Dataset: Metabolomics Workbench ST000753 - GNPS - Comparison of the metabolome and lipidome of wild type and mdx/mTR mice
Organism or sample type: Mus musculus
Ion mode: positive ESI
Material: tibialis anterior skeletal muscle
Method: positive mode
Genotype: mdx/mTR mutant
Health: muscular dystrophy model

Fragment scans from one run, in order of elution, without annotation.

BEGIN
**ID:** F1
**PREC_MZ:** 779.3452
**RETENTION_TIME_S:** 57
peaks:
- <437.1935, 100>
- <365.1350, 74>
- <779.3406, 36>
- <381.1096, 1>
END

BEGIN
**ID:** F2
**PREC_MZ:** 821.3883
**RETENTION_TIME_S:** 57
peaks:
- <437.1928, 100>
- <407.1829, 88>
- <821.3901, 76>
- <479.2429, 15>
- <453.1647, 10>
- <423.1570, 2>
- <407.2701, 2>
- <761.0811, 1>
- <761.2758, 1>
END

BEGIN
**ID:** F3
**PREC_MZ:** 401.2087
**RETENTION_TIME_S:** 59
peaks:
- <401.2089, 100>
- <59.0625, 42>
- <88.1125, 21>
- <89.1157, 7>
- <384.2895, 2>
- <234.1300, 2>
- <134.0675, 2>
- <187.1108, 1>
- <88.0777, 1>
- <384.1884, 1>
- <345.1414, 1>
- <341.2281, 1>
- <341.1855, 1>
- <296.9569, 1>
- <233.1150, 1>
- <384.2521, 1>
- <159.1126, 1>
- <335.1262, 1>
END

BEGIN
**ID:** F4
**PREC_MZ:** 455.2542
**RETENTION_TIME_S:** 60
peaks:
- <455.2523, 100>
- <59.0625, 20>
- <395.1334, 2>
- <337.2045, 1>
- <119.0840, 1>
- <438.2114, 1>
- <453.7169, 1>
END

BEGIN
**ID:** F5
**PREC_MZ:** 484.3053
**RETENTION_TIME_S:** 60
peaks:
- <484.3065, 100>
- <88.1127, 39>
- <327.2011, 8>
- <467.3649, 8>
- <133.0854, 3>
- <467.3443, 2>
- <89.0615, 2>
- <177.1110, 2>
- <88.0784, 1>
- <449.3596, 1>
- <133.0646, 1>
- <100.1117, 1>
- <467.2679, 1>
- <365.1428, 1>
- <221.1423, 1>
- <123.1145, 1>
- <449.3312, 1>
- <431.3601, 1>
END

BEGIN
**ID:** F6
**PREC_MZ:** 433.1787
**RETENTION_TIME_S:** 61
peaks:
- <416.2164, 100>
- <119.0857, 31>
- <120.0889, 15>
- <135.0802, 12>
- <282.1415, 8>
- <433.1757, 7>
- <136.0839, 7>
- <281.1394, 5>
- <392.1693, 3>
- <415.2153, 3>
- <133.0646, 3>
- <351.0993, 2>
- <107.0855, 2>
- <398.2013, 2>
- <134.0695, 2>
- <129.0539, 2>
- <296.1163, 1>
- <147.0640, 1>
END

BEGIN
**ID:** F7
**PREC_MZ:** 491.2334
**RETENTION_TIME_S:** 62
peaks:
- <491.2317, 100>
- <59.0629, 12>
- <432.2070, 4>
- <431.1672, 4>
- <432.2272, 2>
- <474.2580, 2>
- <473.2978, 2>
- <409.3081, 1>
- <431.2080, 1>
- <474.2205, 1>
- <286.2454, 1>
- <431.2489, 1>
- <428.9891, 1>
- <489.6760, 1>
- <146.9740, 1>
- <409.1914, 1>
- <371.2216, 1>
- <213.0665, 1>
END

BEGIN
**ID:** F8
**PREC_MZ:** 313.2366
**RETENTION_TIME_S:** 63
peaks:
- <149.0229, 100>
- <91.0548, 70>
- <205.0861, 27>
- <239.0690, 5>
- <121.0285, 2>
- <65.0400, 2>
END

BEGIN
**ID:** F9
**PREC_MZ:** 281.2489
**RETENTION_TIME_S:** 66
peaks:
- <151.0282, 100>
- <150.0257, 88>
- <149.0225, 66>
- <281.2448, 34>
- <207.0904, 19>
- <263.2361, 8>
- <206.0914, 6>
- <123.0326, 5>
- <135.0762, 4>
- <175.1415, 4>
- <121.0285, 4>
- <245.2249, 4>
- <205.0887, 4>
- <57.0737, 4>
- <263.2031, 4>
- <122.0335, 3>
- <133.0634, 3>
- <113.0599, 3>
END

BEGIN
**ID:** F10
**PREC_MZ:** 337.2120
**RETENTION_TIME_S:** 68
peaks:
- <59.0626, 100>
- <337.2124, 75>
- <133.0648, 11>
- <279.0926, 10>
- <187.1109, 8>
- <159.1148, 4>
- <319.2747, 3>
- <214.9599, 3>
- <201.0491, 3>
- <144.0931, 2>
- <119.0834, 2>
- <296.1613, 2>
- <265.1759, 2>
- <305.2055, 1>
- <157.0961, 1>
- <145.0962, 1>
END

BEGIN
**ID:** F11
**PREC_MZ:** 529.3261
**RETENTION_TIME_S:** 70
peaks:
- <529.3197, 100>
- <388.2841, 23>
- <386.2778, 12>
- <59.0629, 6>
- <511.2900, 4>
- <512.3987, 4>
- <385.2850, 4>
- <387.2737, 4>
- <387.2935, 3>
- <355.2576, 3>
- <398.3236, 3>
- <512.3763, 2>
- <436.7756, 2>
- <88.1146, 2>
- <385.2677, 1>
- <473.1553, 1>
- <91.0508, 1>
- <388.2489, 1>
END

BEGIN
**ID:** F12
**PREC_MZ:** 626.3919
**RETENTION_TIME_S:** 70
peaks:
- <568.3401, 100>
- <184.0729, 26>
- <626.3933, 20>
- <550.3338, 3>
END

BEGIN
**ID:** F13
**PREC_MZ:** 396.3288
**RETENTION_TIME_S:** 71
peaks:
- <379.3062, 100>
- <239.1473, 49>
- <133.0838, 24>
- <89.0582, 13>
- <85.0277, 12>
- <295.1955, 11>
- <88.1159, 10>
- <177.1185, 10>
- <378.2740, 7>
- <337.2046, 6>
- <336.2196, 6>
- <207.1060, 3>
- <235.2076, 2>
- <57.0682, 2>
- <57.0767, 2>
END

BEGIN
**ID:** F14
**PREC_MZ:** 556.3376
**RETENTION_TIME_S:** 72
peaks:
- <556.3425, 100>
- <184.0722, 39>
- <371.2281, 9>
- <415.2814, 6>
- <437.2152, 5>
- <539.4150, 3>
- <538.3221, 2>
- <496.3202, 2>
- <522.3359, 2>
- <484.2447, 2>
- <89.0631, 2>
- <177.1073, 1>
- <387.2793, 1>
- <274.2818, 1>
- <133.0842, 1>
- <521.3412, 1>
- <497.2381, 1>
- <496.1898, 1>
END

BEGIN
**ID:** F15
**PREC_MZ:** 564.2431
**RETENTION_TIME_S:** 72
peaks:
- <564.2469, 100>
- <503.1873, 96>
- <413.1990, 21>
- <133.0642, 8>
- <367.1999, 8>
- <547.2743, 7>
- <547.2475, 5>
- <279.1167, 5>
- <521.2041, 4>
- <395.1820, 3>
- <447.1765, 3>
- <506.3317, 2>
- <119.0855, 2>
- <461.2111, 2>
- <279.1384, 2>
- <562.4531, 2>
- <547.3250, 2>
- <521.2243, 2>
END

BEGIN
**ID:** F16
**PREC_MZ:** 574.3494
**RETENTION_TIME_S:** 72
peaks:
- <574.3467, 100>
- <279.1591, 29>
- <515.2772, 22>
- <149.0217, 10>
- <385.2695, 8>
- <205.0847, 8>
- <391.2828, 7>
- <296.2551, 4>
- <335.2505, 2>
- <296.1880, 1>
- <386.2819, 1>
- <184.0728, 1>
- <569.3530, 1>
- <568.3531, 1>
- <557.4009, 1>
- <301.1295, 1>
- <516.2843, 1>
- <516.3068, 1>
END

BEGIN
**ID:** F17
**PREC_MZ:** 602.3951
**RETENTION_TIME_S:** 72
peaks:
- <544.3390, 100>
- <184.0726, 29>
- <602.3889, 15>
- <526.3259, 3>
END

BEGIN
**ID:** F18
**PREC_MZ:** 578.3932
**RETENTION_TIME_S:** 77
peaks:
- <520.3403, 100>
- <184.0732, 21>
- <578.3928, 20>
- <502.3312, 5>
- <451.1693, 4>
- <561.2745, 4>
- <395.1073, 1>
END

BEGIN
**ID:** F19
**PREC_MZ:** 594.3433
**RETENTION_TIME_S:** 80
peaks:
- <594.3424, 100>
- <535.2700, 19>
- <389.2979, 4>
- <411.2880, 2>
- <146.9827, 2>
- <534.2480, 2>
- <411.2440, 2>
- <553.1702, 2>
- <184.0760, 2>
- <453.3283, 2>
- <592.4504, 2>
- <410.2754, 1>
- <534.2885, 1>
- <104.1066, 1>
- <453.3090, 1>
- <387.2960, 1>
- <502.2664, 1>
- <478.2611, 1>
END

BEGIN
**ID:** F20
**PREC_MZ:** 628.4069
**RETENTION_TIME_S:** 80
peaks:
- <570.3535, 100>
- <184.0726, 24>
- <628.4074, 19>
- <552.3447, 2>
- <507.1767, 1>
END

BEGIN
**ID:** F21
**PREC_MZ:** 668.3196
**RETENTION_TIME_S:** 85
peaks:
- <668.3206, 100>
- <608.3080, 16>
- <552.2742, 10>
- <184.0706, 9>
- <632.3788, 6>
- <505.2034, 5>
- <606.2891, 4>
- <608.2303, 4>
- <610.3398, 3>
- <608.2861, 3>
- <651.3430, 3>
- <632.4111, 3>
- <369.1956, 2>
- <564.3032, 2>
- <650.3707, 2>
- <563.1521, 2>
- <549.2253, 2>
- <666.1863, 1>
END

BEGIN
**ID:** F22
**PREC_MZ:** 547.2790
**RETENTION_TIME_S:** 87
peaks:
- <547.2737, 100>
- <184.0724, 61>
- <530.3750, 12>
- <185.0768, 11>
- <529.3477, 8>
- <59.0623, 7>
- <119.0864, 3>
- <427.1382, 2>
- <86.0976, 2>
- <133.0849, 2>
- <125.0000, 1>
- <383.1448, 1>
- <545.6174, 1>
END

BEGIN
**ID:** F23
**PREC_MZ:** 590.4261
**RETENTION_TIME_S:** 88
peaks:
- <590.4258, 100>
- <573.3953, 23>
- <531.2500, 14>
- <291.2325, 5>
- <407.2561, 4>
- <447.2593, 3>
- <385.2719, 2>
- <133.0861, 2>
- <247.2040, 2>
- <335.2598, 2>
- <177.1087, 2>
- <427.3184, 1>
- <165.0939, 1>
- <89.0589, 1>
- <209.1186, 1>
- <146.9786, 1>
- <312.2159, 1>
- <253.1412, 1>
END

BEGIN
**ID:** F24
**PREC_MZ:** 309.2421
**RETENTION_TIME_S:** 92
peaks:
- <268.1598, 100>
- <277.2113, 34>
- <291.2073, 28>
- <253.1470, 20>
- <133.0660, 19>
- <133.0995, 18>
- <111.0816, 17>
- <193.1180, 17>
- <169.1270, 16>
- <240.0977, 13>
- <57.0771, 12>
- <69.0739, 10>
- <273.2541, 7>
- <95.0872, 6>
- <115.0397, 4>
END

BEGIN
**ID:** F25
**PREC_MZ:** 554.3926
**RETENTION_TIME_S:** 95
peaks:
- <496.3387, 100>
- <554.3923, 15>
- <184.0721, 11>
- <478.3263, 7>
- <104.1065, 3>
END

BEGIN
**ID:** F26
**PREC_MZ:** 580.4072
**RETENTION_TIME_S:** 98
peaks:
- <522.3581, 100>
- <184.0732, 51>
- <301.1440, 8>
- <302.1431, 5>
- <504.3423, 3>
END

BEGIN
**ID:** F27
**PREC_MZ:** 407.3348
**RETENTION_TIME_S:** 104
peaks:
- <239.1476, 100>
- <407.3409, 93>
- <129.1008, 45>
- <347.1819, 33>
- <326.2913, 31>
- <347.1998, 28>
- <325.2443, 20>
- <133.0879, 19>
- <155.0123, 14>
- <389.3438, 12>
- <149.0288, 12>
- <366.2378, 11>
- <149.0195, 11>
- <223.0582, 10>
- <371.2927, 10>
- <301.1263, 9>
- <325.2017, 9>
- <307.1655, 9>
END

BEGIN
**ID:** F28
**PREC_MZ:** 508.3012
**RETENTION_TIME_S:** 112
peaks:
- <367.2850, 100>
- <508.3083, 68>
- <435.1707, 26>
- <491.2336, 19>
- <229.0036, 12>
- <339.2875, 4>
- <467.1935, 4>
- <308.3020, 3>
- <183.0419, 3>
- <491.2892, 3>
- <117.0015, 2>
- <435.2138, 2>
- <265.2585, 2>
- <379.1141, 1>
- <165.0319, 1>
- <447.2558, 1>
- <147.0218, 1>
- <506.6904, 1>
END

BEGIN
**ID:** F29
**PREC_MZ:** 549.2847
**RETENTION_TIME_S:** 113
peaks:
- <549.2891, 100>
- <532.2805, 18>
- <184.0725, 12>
- <59.0626, 9>
- <490.2417, 3>
- <119.0850, 3>
- <185.0757, 3>
- <120.0891, 2>
- <435.1722, 2>
- <412.1906, 2>
- <307.1148, 2>
- <531.3715, 1>
- <437.1909, 1>
- <133.0639, 1>
- <279.1218, 1>
- <264.1292, 1>
- <491.2297, 1>
- <489.2285, 1>
END

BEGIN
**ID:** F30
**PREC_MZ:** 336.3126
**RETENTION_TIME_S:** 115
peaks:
- <151.0957, 100>
- <319.2828, 72>
- <336.3142, 50>
- <89.0595, 21>
- <133.0861, 11>
- <169.1578, 9>
- <301.1548, 4>
- <301.2868, 3>
- <57.0712, 3>
- <213.2237, 2>
- <85.1014, 2>
- <71.0848, 2>
- <107.0707, 2>
- <147.1165, 1>
- <318.2761, 1>
- <85.0685, 1>
END

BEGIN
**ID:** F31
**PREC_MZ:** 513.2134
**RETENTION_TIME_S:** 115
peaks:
- <457.1508, 100>
- <513.2122, 38>
- <495.3406, 5>
- <383.2706, 5>
- <184.0735, 4>
- <393.1802, 3>
- <185.0757, 2>
- <186.0770, 2>
- <104.1051, 1>
- <250.9783, 1>
END

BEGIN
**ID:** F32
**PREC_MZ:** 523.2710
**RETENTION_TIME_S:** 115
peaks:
- <184.0723, 100>
- <523.2686, 81>
- <505.3524, 59>
- <185.0756, 29>
- <104.1060, 22>
- <59.0624, 14>
- <446.2844, 6>
- <359.1984, 5>
- <124.9978, 4>
- <105.1095, 4>
END

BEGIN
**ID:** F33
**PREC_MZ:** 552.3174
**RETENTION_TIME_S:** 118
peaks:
- <552.3123, 100>
- <455.1375, 28>
- <511.1985, 28>
- <509.2628, 9>
- <88.1116, 8>
- <476.2325, 7>
- <494.2365, 6>
- <491.2427, 6>
- <494.3416, 6>
- <492.1625, 5>
- <535.2796, 5>
- <237.1645, 5>
- <450.3529, 5>
- <534.3181, 4>
- <493.2542, 3>
- <411.3154, 3>
- <59.0624, 3>
- <492.2563, 2>
END

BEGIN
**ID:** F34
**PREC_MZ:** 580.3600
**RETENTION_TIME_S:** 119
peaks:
- <580.3614, 100>
- <184.0719, 24>
- <522.3564, 14>
- <302.1435, 8>
- <301.1404, 8>
- <439.3085, 4>
- <302.3047, 2>
- <520.3036, 1>
- <504.3445, 1>
END

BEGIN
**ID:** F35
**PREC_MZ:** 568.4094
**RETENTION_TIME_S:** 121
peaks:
- <510.3562, 100>
- <568.4129, 15>
- <184.0730, 11>
- <492.3455, 6>
- <104.1081, 2>
END

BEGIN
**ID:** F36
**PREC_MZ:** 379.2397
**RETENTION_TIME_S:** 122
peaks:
- <250.0833, 100>
- <232.0754, 73>
- <379.2384, 29>
- <362.2164, 17>
- <319.1936, 9>
- <204.0826, 9>
- <157.0268, 3>
- <203.0755, 2>
- <101.1070, 2>
- <177.0698, 2>
- <59.0604, 2>
- <105.0305, 2>
- <206.0986, 2>
- <176.0729, 2>
- <57.0761, 2>
- <361.3198, 2>
- <100.1117, 1>
- <214.9526, 1>
END

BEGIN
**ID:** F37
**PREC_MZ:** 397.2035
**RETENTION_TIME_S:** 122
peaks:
- <397.1979, 100>
- <119.0856, 35>
- <263.1240, 10>
- <135.0778, 7>
- <347.2961, 5>
- <379.2381, 4>
- <181.1004, 3>
- <169.1042, 2>
- <287.1403, 2>
- <231.0764, 2>
- <59.0630, 2>
- <117.0719, 2>
- <379.3473, 2>
- <83.0495, 2>
- <118.0854, 2>
- <207.1031, 1>
- <137.1311, 1>
- <133.0644, 1>
END

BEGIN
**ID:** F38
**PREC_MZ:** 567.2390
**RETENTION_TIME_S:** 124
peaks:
- <567.2398, 100>
- <59.0622, 14>
- <447.2724, 2>
- <526.2302, 2>
- <526.2491, 2>
- <509.4016, 2>
- <525.2420, 2>
- <510.3522, 1>
- <509.3604, 1>
- <507.2854, 1>
- <507.2616, 1>
- <507.3379, 1>
- <463.2353, 1>
END

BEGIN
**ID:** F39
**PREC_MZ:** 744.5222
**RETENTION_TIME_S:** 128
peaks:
- <744.5203, 100>
- <214.2522, 76>
- <726.3687, 3>
- <214.1540, 2>
- <726.4368, 2>
- <727.5716, 2>
- <684.2316, 1>
- <184.0672, 1>
- <682.1899, 1>
- <214.1196, 1>
- <684.2983, 1>
- <684.3278, 1>
END

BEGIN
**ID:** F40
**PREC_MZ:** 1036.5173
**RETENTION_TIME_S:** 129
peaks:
- <531.2737, 100>
- <548.2997, 49>
- <1036.5143, 45>
- <397.2021, 6>
- <411.1826, 4>
- <119.0855, 3>
- <263.1271, 2>
- <307.1172, 2>
- <489.2145, 1>
END

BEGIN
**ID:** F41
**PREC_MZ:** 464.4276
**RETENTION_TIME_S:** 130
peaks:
- <292.2988, 100>
- <310.3103, 65>
- <446.3027, 64>
- <171.1367, 17>
- <390.2773, 17>
- <88.1125, 11>
- <464.4229, 5>
- <155.0101, 3>
END

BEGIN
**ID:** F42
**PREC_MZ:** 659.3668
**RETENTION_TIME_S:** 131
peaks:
- <659.3725, 100>
- <129.1020, 45>
- <87.0565, 8>
- <460.2909, 5>
- <128.1174, 3>
- <403.2705, 3>
- <184.0741, 2>
- <553.2692, 2>
- <599.2661, 2>
- <558.4623, 1>
- <129.1271, 1>
- <381.2534, 1>
- <129.1387, 1>
- <599.3895, 1>
- <573.3411, 1>
- <171.1550, 1>
END

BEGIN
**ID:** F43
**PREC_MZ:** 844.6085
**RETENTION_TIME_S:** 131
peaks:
- <314.3416, 100>
- <844.6196, 18>
- <356.2886, 5>
- <355.2791, 5>
- <826.5160, 3>
- <808.4962, 3>
- <184.0732, 3>
- <784.3750, 2>
- <826.4677, 2>
- <784.4293, 2>
- <547.4683, 1>
- <784.3970, 1>
- <314.2889, 1>
- <808.4661, 1>
END

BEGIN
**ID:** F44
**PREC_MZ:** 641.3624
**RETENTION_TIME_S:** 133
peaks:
- <641.3607, 100>
- <111.0914, 37>
- <464.3445, 11>
- <605.3609, 8>
- <464.3773, 4>
- <581.4568, 3>
- <521.2471, 3>
- <301.2083, 2>
- <585.2541, 2>
- <301.1345, 2>
- <581.4065, 2>
- <463.3326, 2>
- <605.3392, 2>
- <581.2693, 2>
- <385.1651, 2>
- <363.2942, 1>
- <623.3000, 1>
- <623.3422, 1>
END

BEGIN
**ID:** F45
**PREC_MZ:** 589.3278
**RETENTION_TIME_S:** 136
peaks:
- <589.3286, 100>
- <59.0626, 13>
- <531.2744, 1>
- <587.4536, 1>
- <311.2556, 1>
END

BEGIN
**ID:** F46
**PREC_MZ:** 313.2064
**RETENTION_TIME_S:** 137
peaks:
- <295.1936, 100>
- <149.0225, 46>
- <91.0543, 38>
- <205.0833, 12>
- <239.0698, 3>
- <296.1974, 3>
- <313.2050, 3>
- <121.0312, 2>
- <263.2455, 2>
- <295.2785, 2>
- <295.3114, 1>
- <281.2485, 1>
- <57.0691, 1>
- <245.2146, 1>
- <212.1074, 1>
- <212.1306, 1>
- <211.1301, 1>
- <110.0600, 1>
END

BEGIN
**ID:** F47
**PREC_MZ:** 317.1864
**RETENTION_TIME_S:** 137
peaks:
- <317.1841, 100>
- <300.2907, 18>
- <299.2553, 16>
- <299.2049, 14>
- <256.9650, 10>
- <300.2633, 9>
- <282.2642, 6>
- <268.2314, 6>
- <230.1430, 6>
- <300.2146, 5>
- <299.2305, 5>
- <95.0856, 4>
- <256.9551, 4>
- <222.2204, 4>
- <59.0620, 3>
- <99.0464, 3>
- <299.1846, 2>
- <121.1034, 1>
END

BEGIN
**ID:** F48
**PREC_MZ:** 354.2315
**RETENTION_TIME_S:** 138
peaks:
- <295.1945, 100>
- <354.2351, 42>
- <337.2704, 7>
- <336.2963, 5>
- <313.2032, 5>
- <216.1490, 3>
- <319.2742, 3>
- <313.1628, 2>
- <336.2251, 2>
- <298.1316, 2>
- <295.2653, 2>
- <294.2553, 2>
- <270.1169, 2>
- <337.2951, 2>
- <336.2589, 2>
- <322.2836, 2>
- <296.1718, 2>
- <296.1955, 2>
END

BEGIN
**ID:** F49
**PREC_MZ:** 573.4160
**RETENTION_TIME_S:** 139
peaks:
- <573.4125, 100>
- <453.1826, 13>
- <385.2890, 4>
- <261.0434, 3>
- <217.0530, 2>
- <59.0625, 2>
- <256.9608, 1>
- <295.2036, 1>
- <515.3431, 1>
- <513.2300, 1>
- <497.3308, 1>
- <514.2963, 1>
- <514.3167, 1>
- <513.1918, 1>
- <571.5787, 1>
- <308.2579, 1>
- <295.1883, 1>
- <295.1446, 1>
END

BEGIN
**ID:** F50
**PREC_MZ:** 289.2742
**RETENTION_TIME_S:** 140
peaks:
- <289.2705, 100>
- <254.2145, 60>
- <254.2405, 40>
- <107.0711, 29>
- <272.2328, 21>
- <272.1148, 18>
- <137.0992, 13>
- <211.1406, 10>
- <89.0565, 10>
- <231.0767, 5>
- <91.0481, 3>
END

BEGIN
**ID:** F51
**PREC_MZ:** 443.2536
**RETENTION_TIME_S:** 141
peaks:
- <443.2547, 100>
- <59.0625, 7>
- <323.2203, 6>
- <301.1408, 4>
- <282.2883, 4>
- <383.2637, 3>
- <184.0697, 3>
- <323.2350, 3>
- <408.3509, 2>
- <425.3632, 2>
- <390.3286, 2>
- <322.2133, 2>
- <426.3582, 1>
- <426.2544, 1>
- <426.2836, 1>
- <375.2683, 1>
- <339.0075, 1>
- <88.1142, 1>
END

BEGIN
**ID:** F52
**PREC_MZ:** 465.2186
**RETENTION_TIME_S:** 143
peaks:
- <331.1466, 100>
- <235.1483, 92>
- <220.1226, 40>
- <223.1490, 20>
- <237.1662, 18>
- <299.1203, 9>
- <345.2093, 7>
- <301.1413, 7>
- <225.0645, 7>
- <447.3076, 7>
- <251.1385, 6>
- <361.2133, 5>
- <293.2937, 5>
- <313.1335, 4>
- <59.0620, 4>
- <405.2186, 4>
- <405.2765, 4>
- <119.0838, 3>
END

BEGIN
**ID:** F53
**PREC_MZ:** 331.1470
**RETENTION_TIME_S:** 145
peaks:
- <331.1462, 100>
- <235.1492, 93>
- <220.1245, 78>
- <314.1515, 22>
- <313.2798, 14>
- <149.0199, 13>
- <91.0561, 13>
- <236.1190, 13>
- <223.1483, 12>
- <314.2805, 12>
- <206.0905, 12>
- <282.2554, 11>
- <205.0935, 10>
- <251.1389, 9>
- <150.0272, 8>
- <313.1400, 6>
- <296.2015, 5>
- <92.0578, 5>
END

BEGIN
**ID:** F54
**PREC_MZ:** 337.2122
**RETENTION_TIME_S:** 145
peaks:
- <59.0629, 100>
- <337.2150, 90>
- <279.0940, 5>
- <296.1984, 2>
- <135.1182, 1>
- <319.2182, 1>
END

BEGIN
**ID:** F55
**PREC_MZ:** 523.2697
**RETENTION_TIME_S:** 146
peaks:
- <523.2767, 100>
- <403.2119, 22>
- <59.0644, 11>
- <463.2200, 9>
- <184.0744, 8>
- <506.3481, 6>
- <479.2368, 6>
- <492.8063, 5>
- <501.8056, 4>
- <463.2048, 4>
- <235.1461, 3>
- <463.1542, 2>
- <492.3082, 2>
- <463.2410, 2>
- <463.2955, 2>
- <327.2122, 1>
- <121.0010, 1>
- <521.6957, 1>
END

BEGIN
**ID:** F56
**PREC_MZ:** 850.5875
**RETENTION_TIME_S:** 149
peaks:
- <850.5873, 100>
- <546.3541, 40>
- <465.2395, 9>
- <487.2815, 7>
- <568.3354, 7>
- <832.4766, 2>
- <184.0748, 2>
- <104.1075, 1>
- <262.0888, 1>
- <459.2168, 1>
- <577.5445, 1>
- <551.5073, 1>
- <577.5151, 1>
- <790.4757, 1>
- <667.4373, 1>
- <651.5099, 1>
- <791.4345, 1>
- <386.4069, 1>
END

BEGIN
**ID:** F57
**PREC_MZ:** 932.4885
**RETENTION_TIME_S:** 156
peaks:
- <637.3047, 100>
- <654.3307, 52>
- <932.4833, 15>
- <581.2424, 10>
- <279.1588, 2>
END

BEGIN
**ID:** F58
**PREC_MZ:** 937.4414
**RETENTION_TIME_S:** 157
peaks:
- <937.4395, 100>
- <659.2860, 93>
- <301.1407, 37>
- <637.3019, 1>
END

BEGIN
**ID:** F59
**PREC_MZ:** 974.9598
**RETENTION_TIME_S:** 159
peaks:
- <637.3039, 100>
- <974.9575, 90>
- <659.2890, 69>
- <654.3284, 27>
- <638.3085, 12>
- <581.2464, 11>
- <639.3176, 6>
- <660.2891, 5>
- <966.4438, 5>
- <640.3150, 3>
- <655.3279, 2>
- <656.3401, 2>
- <657.3314, 1>
- <525.1832, 1>
END

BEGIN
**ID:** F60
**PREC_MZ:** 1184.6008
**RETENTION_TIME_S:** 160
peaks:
- <531.2747, 100>
- <1184.6017, 61>
- <548.2999, 11>
- <637.3023, 10>
- <654.3304, 5>
- <397.1974, 4>
- <119.0850, 2>
- <411.1814, 2>
- <307.1155, 2>
END

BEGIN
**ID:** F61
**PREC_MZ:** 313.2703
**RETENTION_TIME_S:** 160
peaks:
- <149.0246, 100>
- <313.2714, 97>
- <91.0552, 65>
- <205.0842, 41>
- <281.2474, 9>
- <257.2443, 8>
- <239.0676, 5>
- <296.2082, 5>
- <222.1202, 5>
- <57.0698, 4>
- <263.2380, 4>
- <71.0859, 4>
- <229.1535, 3>
- <95.0878, 3>
- <296.1882, 3>
- <295.1876, 3>
- <295.2968, 3>
- <245.2270, 3>
END

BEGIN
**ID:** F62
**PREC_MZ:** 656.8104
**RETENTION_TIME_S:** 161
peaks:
- <639.3149, 100>
- <637.3087, 90>
- <583.2505, 34>
- <656.8114, 31>
- <581.2457, 27>
- <654.3340, 17>
- <582.2516, 9>
- <527.1882, 7>
- <525.1858, 7>
- <526.1892, 5>
- <638.3144, 4>
- <640.3165, 4>
- <648.3026, 4>
- <393.0862, 3>
- <337.0287, 2>
- <640.3404, 2>
- <469.1229, 2>
- <338.0343, 2>
END

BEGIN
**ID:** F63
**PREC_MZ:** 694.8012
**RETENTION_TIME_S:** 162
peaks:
- <579.5358, 100>
- <694.7977, 13>
- <59.0626, 12>
- <637.3261, 9>
- <644.4068, 7>
- <656.2791, 6>
- <637.2908, 5>
- <503.3847, 5>
- <686.2805, 3>
- <525.1727, 3>
- <581.2253, 2>
- <581.2561, 2>
- <693.1382, 2>
- <656.3108, 2>
- <184.0782, 1>
- <327.3086, 1>
- <109.1037, 1>
- <407.2533, 1>
END

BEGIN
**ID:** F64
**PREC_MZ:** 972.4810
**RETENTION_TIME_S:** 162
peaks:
- <637.3080, 100>
- <654.3331, 33>
- <972.4867, 32>
- <581.2468, 13>
- <638.3140, 5>
- <655.3346, 1>
- <660.2937, 1>
- <525.1807, 1>
END

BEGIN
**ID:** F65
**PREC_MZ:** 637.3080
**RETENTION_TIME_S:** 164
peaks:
- <637.3051, 100>
- <581.2430, 45>
- <525.1807, 12>
- <393.0858, 4>
- <337.0228, 3>
- <469.1169, 2>
- <635.2735, 1>
END

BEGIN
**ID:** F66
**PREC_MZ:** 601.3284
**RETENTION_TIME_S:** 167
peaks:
- <601.3256, 100>
- <71.0613, 25>
- <59.0630, 2>
- <533.2957, 2>
- <133.0879, 1>
- <592.9338, 1>
- <416.2551, 1>
- <415.2500, 1>
- <541.3042, 1>
- <539.1412, 1>
- <416.2847, 1>
- <301.1540, 1>
- <497.1628, 1>
- <583.1893, 1>
- <543.1431, 1>
- <541.3778, 1>
- <89.0589, 1>
- <584.4572, 1>
END

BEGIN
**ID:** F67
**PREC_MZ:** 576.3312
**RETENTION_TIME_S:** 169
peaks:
- <531.2731, 100>
- <576.3357, 83>
- <119.0844, 28>
- <263.1281, 10>
- <411.1760, 8>
- <184.0730, 6>
- <281.1721, 6>
- <397.2003, 5>
- <279.1599, 5>
- <307.1207, 5>
- <133.0659, 5>
- <559.3221, 4>
- <280.1588, 4>
- <558.3978, 3>
- <529.6217, 3>
- <559.2670, 2>
- <150.0210, 2>
- <149.0212, 2>
END

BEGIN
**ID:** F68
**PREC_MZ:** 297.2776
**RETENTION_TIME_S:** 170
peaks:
- <149.0232, 100>
- <150.0269, 93>
- <280.1635, 45>
- <297.2795, 33>
- <206.0890, 28>
- <205.0851, 12>
- <121.0286, 3>
- <279.2744, 3>
- <122.0317, 3>
- <279.2307, 3>
- <265.2513, 2>
- <95.0862, 1>
- <93.0367, 1>
- <135.1189, 1>
- <109.0994, 1>
- <65.0426, 1>
- <279.1631, 1>
- <69.0713, 1>
END

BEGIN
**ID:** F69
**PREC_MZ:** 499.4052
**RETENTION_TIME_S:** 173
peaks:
- <499.4070, 100>
- <373.9716, 18>
- <59.0612, 16>
- <327.0812, 15>
- <372.9663, 13>
- <439.2076, 12>
- <482.3979, 10>
- <383.1419, 10>
- <379.2784, 8>
- <373.9788, 8>
- <464.3872, 7>
- <438.9559, 7>
- <439.1874, 7>
- <439.2986, 6>
- <458.3225, 5>
- <88.1133, 4>
- <321.2028, 4>
- <482.4221, 3>
END

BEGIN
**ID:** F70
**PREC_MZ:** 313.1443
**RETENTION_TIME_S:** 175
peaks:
- <149.0241, 100>
- <91.0550, 84>
- <313.1429, 55>
- <205.0884, 34>
- <281.2570, 7>
- <59.0626, 5>
- <121.0289, 4>
- <295.1888, 4>
- <295.2924, 4>
- <95.0869, 3>
- <183.1730, 3>
- <296.1893, 3>
- <65.0414, 3>
- <253.2506, 3>
- <123.1172, 2>
- <105.0288, 2>
- <170.0817, 2>
- <142.0848, 2>
END

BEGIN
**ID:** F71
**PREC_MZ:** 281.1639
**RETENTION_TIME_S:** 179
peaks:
- <151.0278, 100>
- <150.0264, 85>
- <149.0231, 67>
- <281.1629, 35>
- <207.0896, 24>
- <206.0872, 13>
- <121.0265, 6>
- <205.0829, 6>
- <198.0947, 4>
- <122.0306, 3>
- <93.0338, 2>
- <123.0398, 2>
- <202.0505, 2>
- <84.0791, 2>
- <94.0363, 1>
- <57.0706, 1>
END

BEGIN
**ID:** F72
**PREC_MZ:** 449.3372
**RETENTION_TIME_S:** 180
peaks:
- <449.3414, 100>
- <59.0625, 31>
- <414.2990, 2>
- <431.3460, 1>
END

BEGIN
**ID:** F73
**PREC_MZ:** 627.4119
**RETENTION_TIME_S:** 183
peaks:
- <627.4136, 100>
- <219.1736, 90>
- <610.3952, 5>
- <301.1387, 4>
- <349.2730, 3>
- <567.2754, 3>
- <59.0624, 2>
- <625.4071, 2>
- <203.1385, 2>
- <97.0762, 1>
- <349.3279, 1>
END

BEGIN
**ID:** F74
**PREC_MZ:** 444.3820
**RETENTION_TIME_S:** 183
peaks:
- <444.3831, 100>
- <59.0621, 23>
- <427.3347, 7>
- <395.3193, 7>
- <427.3782, 6>
- <324.2375, 5>
- <185.1164, 5>
- <310.2085, 5>
- <367.3160, 4>
- <409.3738, 4>
- <377.3496, 3>
- <391.3636, 3>
- <395.3490, 2>
- <409.3192, 2>
- <321.2661, 2>
- <377.3062, 2>
- <311.3085, 2>
- <409.3581, 2>
END
